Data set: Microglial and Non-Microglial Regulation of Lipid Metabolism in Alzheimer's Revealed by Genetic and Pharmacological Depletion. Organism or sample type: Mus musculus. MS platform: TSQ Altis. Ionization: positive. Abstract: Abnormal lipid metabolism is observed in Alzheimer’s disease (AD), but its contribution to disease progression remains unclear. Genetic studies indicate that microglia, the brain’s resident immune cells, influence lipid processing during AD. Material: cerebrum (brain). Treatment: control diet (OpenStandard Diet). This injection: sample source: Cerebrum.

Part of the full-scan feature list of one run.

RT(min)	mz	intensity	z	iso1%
6.68	864.0	2.9e5	-	-
6.68	655.7	2.0e5	-	-
6.68	881.3	1.8e5	-	-
6.68	935.2	1.7e5	-	-
6.69	958.5	3.6e5	-	-
6.69	923.8	2.3e5	-	-
6.69	708.1	2.2e5	-	-
6.69	983.6	2.0e5	-	-
6.69	636.8	1.8e5	-	-
6.71	672.9	3.8e5	-	-
6.71	942.3	2.2e5	-	-
6.71	605.2	1.9e5	-	-
6.71	949.1	1.8e5	-	-
6.72	777.8	5.4e5	-	-
6.72	875.8	2.6e5	-	-
6.72	907.5	2.4e5	-	-
6.72	945.9	2.3e5	-	-
6.72	727.2	2.2e5	-	-
6.72	966.8	2.0e5	-	-
6.73	750.8	5.5e5	-	-
6.73	904.5	2.4e5	-	-
6.73	611.9	2.2e5	-	-
6.75	893.3	3.1e5	-	-
6.75	677.7	2.6e5	-	-
6.75	891.1	2.2e5	-	-
6.75	996.2	2.0e5	-	-
6.76	972.2	2.3e5	-	-
6.76	960.2	2.0e5	-	-
6.76	920.1	1.7e5	-	-
6.77	673.9	4.0e5	-	-
6.77	615.6	3.8e5	-	-
6.77	906.2	1.9e5	-	-
6.77	626.1	1.8e5	-	-
6.79	919.6	2.8e5	-	-
6.79	943.5	2.1e5	-	-
6.80	941.3	2.3e5	-	-
6.81	858.3	2.2e5	-	-
6.81	622.1	2.2e5	-	-
6.81	638.8	2.2e5	-	-
6.83	747.8	4.4e5	-	-
